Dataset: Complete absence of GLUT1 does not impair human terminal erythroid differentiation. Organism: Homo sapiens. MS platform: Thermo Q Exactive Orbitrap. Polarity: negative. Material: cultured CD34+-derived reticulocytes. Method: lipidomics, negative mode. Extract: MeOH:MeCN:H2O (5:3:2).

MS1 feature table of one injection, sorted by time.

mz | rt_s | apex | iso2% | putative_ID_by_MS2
442.9927 | 19 | 2.2e5 | - |
524.9956 | 19 | 2.1e5 | - |
582.8968 | 19 | 1.8e5 | - |
320.9713 | 20 | 4.1e5 | - |
360.9897 | 20 | 2.4e5 | - |
161.0445 | 22 | 1.8e6 | - |
131.0336 | 22 | 1.8e5 | - |
225.1491 | 22 | 2.1e5 | - |
195.0655 | 23 | 2.7e5 | - |
505.9884 | 23 | 2.5e5 | - |
425.1641 | 23 | 1.8e5 | - |
158.9744 | 24 | 4.1e5 | - |
242.1759 | 25 | 4.3e5 | - | C13H24NO3-
144.0443 | 25 | 3.1e5 | - |
129.0908 | 27 | 4.4e5 | - |
253.1444 | 27 | 2.1e5 | - |
237.1129 | 28 | 2.3e5 | - |
237.1492 | 28 | 3.1e5 | - |
213.1491 | 28 | 2.7e5 | - |
209.1541 | 29 | 3.0e5 | - |
215.1104 | 29 | 2.8e5 | - |
165.0398 | 29 | 2.1e5 | - |
169.0860 | 29 | 1.9e5 | - |
221.1178 | 29 | 1.0e7 | 1 |
303.1214 | 29 | 8.1e5 | - |
243.1000 | 29 | 2.8e5 | - |
279.0769 | 29 | 2.1e5 | - |
327.1814 | 31 | 6.8e5 | - | C17H27O6-
269.1759 | 31 | 5.6e5 | - | C15H25O4-
267.1238 | 33 | 2.6e5 | - |
329.1429 | 33 | 6.2e5 | 4 |
279.1602 | 34 | 1.8e5 | - |
162.0550 | 35 | 2.1e5 | - |
307.1552 | 35 | 2.7e5 | - |
293.1760 | 36 | 4.1e5 | - |
277.1445 | 37 | 4.3e5 | - | C16H21O4-
247.1702 | 37 | 2.1e5 | - |
265.1809 | 38 | 4.4e5 | - |
291.1603 | 38 | 3.4e5 | - |
309.1708 | 38 | 3.7e6 | 2 | C17H25O5-
209.1541 | 38 | 2.6e5 | - |
391.1740 | 38 | 2.1e5 | - |
307.1139 | 43 | 2.2e5 | - |
143.1065 | 43 | 3.1e7 | - |
225.1103 | 43 | 3.2e6 | 1 |
309.2048 | 43 | 2.4e5 | - |
241.0845 | 43 | 2.4e5 | 9 |
247.1701 | 44 | 2.5e5 | - |
255.0792 | 45 | 8.8e5 | 32 |
309.1707 | 48 | 4.5e6 | 2 |
231.1751 | 50 | 4.8e5 | - |
293.1759 | 50 | 5.2e5 | - |
263.1652 | 50 | 2.4e5 | - |
178.0977 | 51 | 1.9e5 | - |
209.1541 | 55 | 6.8e5 | - |
339.1812 | 58 | 7.6e5 | - |
249.1130 | 58 | 4.7e5 | - | C14H17O4-
217.0864 | 58 | 3.2e6 | - |
146.9648 | 58 | 3.1e5 | - |
249.1858 | 59 | 3.0e5 | - |
213.1490 | 59 | 1.9e5 | - |
293.1757 | 60 | 9.7e7 | 2 |
236.1049 | 60 | 3.6e7 | 1 |
221.1541 | 60 | 2.2e7 | 1 |
220.1462 | 60 | 4.6e6 | - |
375.1786 | 60 | 4.4e6 | 3 |
587.3589 | 60 | 2.6e6 | 8 |
134.8934 | 60 | 9.7e5 | - |
329.1523 | 60 | 8.9e5 | 41 |
391.1527 | 60 | 7.8e5 | - |
192.1147 | 60 | 7.0e5 | - |
609.3409 | 60 | 6.8e5 | - |
356.1715 | 60 | 5.5e5 | - |
393.1011 | 60 | 5.1e5 | - |
351.1341 | 60 | 4.9e5 | 23 |
185.5550 | 60 | 4.6e5 | - |
291.1602 | 60 | 4.0e5 | 71 | C17H23O4-
378.1531 | 60 | 4.0e5 | - |
293.6993 | 60 | 3.6e5 | - |
241.1441 | 60 | 3.4e5 | - |
197.1539 | 60 | 3.2e5 | - |
457.1821 | 60 | 3.1e5 | - |
136.8904 | 60 | 3.1e5 | - |
193.1589 | 60 | 2.3e5 | - |
218.0943 | 60 | 2.1e5 | - |
177.0910 | 60 | 2.0e5 | 14 |
153.1022 | 60 | 1.8e5 | - |
277.1807 | 61 | 9.4e5 | - |
362.0373 | 61 | 2.3e5 | 39 |
292.6497 | 61 | 1.8e5 | - |
180.8586 | 63 | 2.0e5 | - |
195.1383 | 66 | 1.3e6 | - |
239.1285 | 66 | 1.0e6 | - | C13H19O4-
318.9799 | 68 | 3.2e5 | - |
407.2802 | 70 | 7.3e5 | 4 |
157.1223 | 72 | 1.1e7 | - |
239.1262 | 72 | 7.0e5 | - |
215.0323 | 73 | 2.3e5 | 31 |
263.1652 | 74 | 9.9e5 | - |
219.1750 | 74 | 3.3e5 | - |
350.2337 | 75 | 5.5e5 | 3 |
275.1654 | 76 | 1.8e5 | - |
309.1708 | 77 | 5.0e5 | - | C17H25O5-
293.1759 | 79 | 1.5e6 | 2 |
247.1701 | 79 | 4.2e5 | - |
249.1493 | 79 | 2.4e6 | 1 | C15H21O3-
195.1383 | 79 | 4.4e5 | - |
223.1335 | 79 | 5.0e6 | 1 | C13H19O3-
193.0863 | 81 | 4.9e5 | - |
311.1865 | 82 | 2.0e5 | - |
247.1701 | 83 | 6.7e5 | - |
190.0991 | 83 | 2.7e5 | - |
275.1654 | 83 | 7.7e5 | - |
259.1370 | 83 | 6.4e5 | 4 |
255.1965 | 84 | 2.8e5 | - |
217.0865 | 84 | 2.8e5 | - |
223.0279 | 85 | 5.7e6 | - |
239.0593 | 85 | 2.5e6 | 10 |
224.0270 | 85 | 7.4e5 | 8 |
225.0248 | 85 | 5.6e5 | - |
240.0582 | 85 | 3.3e5 | 6 |
177.0912 | 85 | 2.8e5 | - |
368.9765 | 85 | 4.8e5 | - |
203.0738 | 85 | 2.9e5 | - |
273.1529 | 85 | 2.3e5 | 6 |
317.1789 | 86 | 2.5e6 | 3 | C16H29O4S-
471.2598 | 87 | 2.2e5 | - |
201.0248 | 89 | 1.6e6 | 15 |
247.1699 | 89 | 1.8e7 | - |
265.1807 | 89 | 1.2e7 | - |
146.9648 | 89 | 6.3e5 | - |
311.2230 | 89 | 2.3e5 | - |
275.1653 | 90 | 6.7e6 | - | C17H23O3-
276.7050 | 90 | 1.2e6 | - |
435.1689 | 90 | 6.8e5 | - |
375.1576 | 90 | 4.8e5 | - |
397.1397 | 90 | 4.4e5 | - |
278.0538 | 90 | 3.7e5 | - |
255.1961 | 90 | 3.2e5 | - |
277.1804 | 91 | 3.5e9 | 2 |
577.3507 | 91 | 2.1e7 | - |
213.5725 | 91 | 1.3e7 | - |
231.1748 | 91 | 1.1e7 | - |
205.1589 | 91 | 1.1e7 | - |
359.1837 | 91 | 6.6e6 | - |
377.1056 | 91 | 6.4e6 | - |
233.1905 | 91 | 6.1e6 | - |
362.1583 | 91 | 5.0e6 | - |
293.1761 | 91 | 4.4e6 | - |
299.1622 | 91 | 3.6e6 | - |
206.1624 | 91 | 2.9e6 | - |
276.6968 | 91 | 2.4e6 | - |
211.5569 | 91 | 2.4e6 | - |
454.1400 | 91 | 1.5e6 | - |
158.9742 | 91 | 1.4e6 | - |
291.1598 | 91 | 1.3e6 | - |
453.1426 | 91 | 1.2e6 | - |
315.1360 | 91 | 1.2e6 | - |
232.1831 | 91 | 1.2e6 | - |
309.1709 | 91 | 1.0e6 | - |
419.1926 | 91 | 8.6e5 | - |
672.3082 | 91 | 7.6e5 | - |
671.3092 | 91 | 7.0e5 | - |
653.3360 | 91 | 6.9e5 | - |
637.3580 | 91 | 6.9e5 | - |
335.1397 | 91 | 6.7e5 | - |
175.1118 | 91 | 6.7e5 | - |
221.1174 | 91 | 6.6e5 | - |
166.0860 | 91 | 4.3e5 | - |
420.1949 | 91 | 4.1e5 | - |
159.9745 | 91 | 2.9e5 | - |
143.0450 | 91 | 2.8e5 | - |
277.6588 | 92 | 3.3e5 | - |
211.1334 | 92 | 3.0e5 | - |
235.9733 | 94 | 2.2e6 | - |
209.1540 | 95 | 1.4e6 | - |
249.1494 | 95 | 4.6e5 | - |
171.1380 | 96 | 7.5e6 | - |
291.1965 | 96 | 1.1e6 | - |
146.9647 | 97 | 6.3e5 | - |
227.1648 | 97 | 2.1e5 | - |
319.1913 | 98 | 1.8e5 | - |
275.1654 | 99 | 7.8e5 | - |
289.1808 | 100 | 1.3e6 | - |
263.1651 | 101 | 2.3e6 | - | C16H23O3-
339.1196 | 101 | 6.1e5 | - |
525.2491 | 101 | 3.5e5 | 7 |
473.2180 | 101 | 1.9e5 | - |
351.1196 | 102 | 8.2e5 | - |
395.2434 | 102 | 2.0e8 | 4 |
458.2393 | 102 | 1.1e7 | 4 |
431.2201 | 102 | 5.5e6 | 30 |
477.2473 | 102 | 1.5e6 | - |
479.2759 | 102 | 1.3e6 | 5 |
391.2857 | 102 | 7.1e5 | - |
396.0605 | 102 | 4.9e5 | - |
394.4220 | 102 | 3.6e5 | - |
135.0648 | 102 | 3.6e5 | - |
512.1824 | 102 | 3.4e5 | - |
673.4317 | 102 | 3.4e5 | - |
236.1050 | 102 | 2.4e5 | - |
511.1839 | 102 | 2.4e5 | - |
493.2216 | 102 | 2.3e5 | - |
485.2761 | 102 | 1.8e5 | - |
221.1542 | 102 | 1.8e5 | - |
393.2283 | 104 | 3.7e6 | 31 |
401.3021 | 104 | 3.6e5 | - |
202.0257 | 104 | 1.8e5 | - |
143.1066 | 104 | 6.6e5 | - |
351.2175 | 106 | 6.9e6 | 3 |
194.0815 | 106 | 2.2e5 | - |
293.1759 | 107 | 1.2e6 | 2 | C17H25O4-
261.1496 | 107 | 1.9e5 | - |
269.2123 | 108 | 6.5e5 | - |
271.2280 | 108 | 6.1e5 | - |
146.9648 | 109 | 6.4e5 | - |
407.2438 | 109 | 2.0e5 | - |
569.3486 | 109 | 2.9e5 | 9 |
265.1478 | 111 | 5.5e6 | 4 |
377.2333 | 111 | 4.5e5 | - |
297.1529 | 113 | 2.3e6 | 4 |
185.1539 | 113 | 1.4e6 | - |
291.1967 | 115 | 4.3e5 | - |
295.2278 | 115 | 4.7e5 | - |
313.0786 | 116 | 2.3e5 | - |
309.1741 | 118 | 1.7e6 | 1 |
293.2123 | 118 | 1.9e5 | - |
233.1544 | 118 | 1.1e6 | - |
295.2278 | 118 | 4.0e5 | - |
451.2703 | 118 | 3.0e5 | - |
279.1636 | 119 | 4.0e5 | - |
211.1698 | 120 | 2.3e5 | - |
353.2003 | 120 | 1.0e6 | 4 |
413.2099 | 121 | 2.2e5 | 30 |
311.1687 | 121 | 6.7e6 | 5 |
397.2263 | 121 | 6.4e5 | - |
441.2527 | 122 | 2.9e5 | - |
255.1966 | 122 | 2.0e5 | - |
539.3380 | 123 | 2.0e5 | 7 |
429.3334 | 124 | 2.3e5 | - |
199.1697 | 126 | 9.0e6 | 1 |
329.1610 | 126 | 4.4e6 | 7 |
273.1349 | 126 | 1.4e6 | 5 |
389.1822 | 126 | 9.2e5 | 5 |
365.2332 | 126 | 3.1e5 | - |
293.1792 | 128 | 1.7e6 | 4 |
325.1842 | 129 | 6.8e6 | 4 |
271.2279 | 129 | 2.4e5 | - |
299.2591 | 130 | 3.4e5 | - |
557.3489 | 130 | 2.3e5 | - |
666.0600 | 131 | 3.6e5 | 14 |
279.2329 | 133 | 7.5e5 | - |
303.2330 | 133 | 2.2e5 | - |
450.2627 | 133 | 2.1e5 | - |
337.2055 | 133 | 4.9e5 | - |
225.1856 | 133 | 2.3e5 | - |
378.2414 | 134 | 5.7e5 | - |
165.0399 | 134 | 2.5e5 | - |
539.3378 | 135 | 1.3e6 | 7 |
381.2316 | 135 | 3.3e5 | - |
297.2435 | 135 | 6.4e5 | 2 |
339.1998 | 136 | 4.1e6 | 4 |
578.3463 | 136 | 2.0e6 | 6 |
602.3479 | 136 | 2.2e5 | - |
425.2579 | 136 | 2.0e5 | - |
213.1854 | 136 | 1.1e6 | - |
524.2782 | 136 | 2.0e5 | - |
500.2784 | 138 | 1.7e6 | - |
335.1505 | 138 | 7.1e5 | 5 |
476.2782 | 138 | 3.4e5 | - |
205.1591 | 139 | 7.2e6 | 1 |
599.3591 | 139 | 2.8e6 | 9 |
662.3549 | 139 | 1.2e6 | 10 |
347.2591 | 139 | 7.1e5 | - |
683.3915 | 139 | 2.9e5 | 11 |
526.2939 | 141 | 2.3e5 | - |
604.3622 | 141 | 2.3e5 | - |
321.2106 | 141 | 2.0e5 | - |
464.2781 | 142 | 6.4e5 | - | LPE 17:1, C22H44NO7P [M-H]-
554.3462 | 142 | 9.0e6 | 6 |
281.2485 | 142 | 1.4e6 | 2 |
480.3093 | 142 | 8.0e5 | 4 |
484.3643 | 142 | 2.7e5 | - |
750.4072 | 143 | 2.3e5 | 11 |
687.4115 | 143 | 2.0e5 | - |
599.3203 | 144 | 7.8e5 | 7 | LPI 18:0, C27H53O12P [M-H]-
524.2993 | 144 | 4.7e5 | - |
654.3626 | 144 | 4.0e5 | - |
299.2016 | 144 | 2.6e5 | - |
473.2824 | 145 | 4.2e6 | 5 |
452.2783 | 145 | 6.8e5 | - | LPE 16:0, C21H44NO7P [M-H]-
622.3363 | 145 | 4.1e5 | - |
502.2941 | 145 | 2.0e5 | - |
671.4169 | 145 | 2.5e5 | 9 |
227.2012 | 146 | 7.8e6 | 1 |
580.3620 | 146 | 2.8e6 | 6 |
506.3246 | 146 | 2.4e5 | - |
277.2170 | 146 | 2.4e5 | - |
407.3166 | 147 | 3.6e5 | - |
478.2939 | 148 | 7.9e5 | 4 |
538.3515 | 148 | 2.2e5 | - |
441.1953 | 148 | 1.4e6 | 8 |
522.2016 | 148 | 8.4e5 | 11 |
528.3095 | 148 | 3.6e5 | - |
740.4725 | 148 | 2.3e5 | - |
540.3674 | 148 | 2.2e5 | - |
459.2061 | 148 | 2.0e5 | - |
395.2438 | 149 | 7.2e5 | 4 |
734.4127 | 149 | 2.8e5 | 10 |
568.3621 | 150 | 9.7e5 | 6 |
509.3272 | 150 | 2.7e5 | - |
253.2171 | 150 | 2.2e6 | - |
158.9744 | 150 | 1.0e6 | - |
244.8969 | 150 | 3.6e5 | - |
198.9036 | 151 | 2.0e5 | - |
217.8777 | 151 | 1.8e5 | - |
635.4796 | 152 | 3.2e5 | - |
698.4755 | 152 | 2.5e5 | 12 |
692.4511 | 152 | 1.9e5 | - |
708.4462 | 152 | 1.8e5 | - |
385.3072 | 153 | 8.2e5 | - |
294.1348 | 153 | 3.0e5 | - |
325.2861 | 153 | 3.0e5 | - |
388.2817 | 153 | 2.4e5 | - |
303.2329 | 154 | 1.5e6 | - |
241.2169 | 154 | 3.4e6 | 1 |
243.8991 | 154 | 1.4e6 | - |
727.4430 | 154 | 3.1e5 | - |
399.3226 | 154 | 2.0e5 | - |
279.2327 | 155 | 1.1e7 | 2 |
561.3797 | 155 | 2.1e5 | - |
530.3248 | 155 | 1.8e5 | - |
559.3460 | 156 | 1.5e6 | 5 |
653.4060 | 156 | 1.4e6 | - |
577.3568 | 156 | 1.3e6 | 8 |
640.3524 | 156 | 1.2e6 | 9 |
158.9744 | 156 | 1.2e6 | - |
661.3887 | 156 | 3.2e5 | - |
341.2696 | 156 | 2.6e5 | - |
613.3338 | 156 | 2.0e5 | - |
582.3774 | 156 | 3.9e7 | 6 |
508.3397 | 156 | 3.3e6 | 5 |
1105.7413 | 156 | 7.4e5 | 20 |
585.3518 | 156 | 5.7e5 | 7 |
664.3804 | 156 | 5.3e5 | - |
866.5765 | 156 | 4.5e5 | 20 |
568.3618 | 156 | 3.4e5 | - |
558.3331 | 156 | 2.2e5 | - |
655.4214 | 157 | 3.5e7 | 11 |
718.4171 | 157 | 9.1e6 | 11 |
739.4539 | 157 | 2.4e6 | 12 |
691.3982 | 157 | 2.0e6 | 34 |
677.4026 | 157 | 2.9e5 | - |
610.3721 | 157 | 1.9e5 | - |
701.4274 | 157 | 1.8e5 | - |
507.3477 | 157 | 6.1e6 | - |
815.4044 | 157 | 6.3e5 | 18 |
306.1346 | 157 | 5.0e5 | - |
715.4431 | 157 | 4.6e5 | - |
434.3181 | 157 | 4.5e5 | - |
341.1972 | 157 | 2.8e5 | - |
435.3233 | 157 | 2.4e5 | - |
570.3434 | 157 | 1.9e5 | - |
267.2329 | 158 | 1.2e6 | - |
480.3095 | 158 | 4.9e5 | - |
305.2485 | 160 | 7.8e5 | - |
239.0231 | 160 | 1.9e5 | - |
429.1074 | 161 | 4.4e5 | 16 |
255.2326 | 161 | 1.8e8 | 1 |
337.2360 | 161 | 3.0e6 | - |
389.2908 | 161 | 9.3e5 | - |
533.4549 | 161 | 7.9e5 | - |
255.6575 | 161 | 5.6e5 | - |
511.4727 | 161 | 5.1e5 | - |
244.8969 | 161 | 4.6e5 | - |
270.1685 | 161 | 4.6e5 | - |
585.5091 | 161 | 4.0e5 | - |
568.3983 | 161 | 3.7e5 | - |
340.2103 | 161 | 3.7e5 | - |
585.5285 | 161 | 3.5e5 | - |
431.1946 | 161 | 1.9e5 | - |
353.2099 | 161 | 1.8e5 | - |
432.1920 | 161 | 1.8e5 | - |
254.8072 | 162 | 2.9e5 | - |
596.3934 | 162 | 2.8e5 | - |
355.2854 | 162 | 1.9e5 | - |
465.3041 | 163 | 3.3e6 | 3 |
281.2485 | 164 | 1.4e7 | 2 |
363.2518 | 165 | 2.1e5 | - |
331.2643 | 165 | 2.6e5 | - |
711.4480 | 166 | 4.3e5 | 11 |
894.6083 | 166 | 1.4e6 | 16 |
413.3385 | 166 | 5.8e5 | - |
416.3130 | 166 | 2.3e5 | - |
479.3743 | 166 | 2.1e5 | - |
399.0972 | 167 | 1.9e5 | 15 |
269.2486 | 168 | 3.9e6 | 2 |
369.3010 | 168 | 3.6e5 | - |
848.5664 | 169 | 5.8e5 | 15 |
381.2288 | 170 | 6.3e5 | 5 |
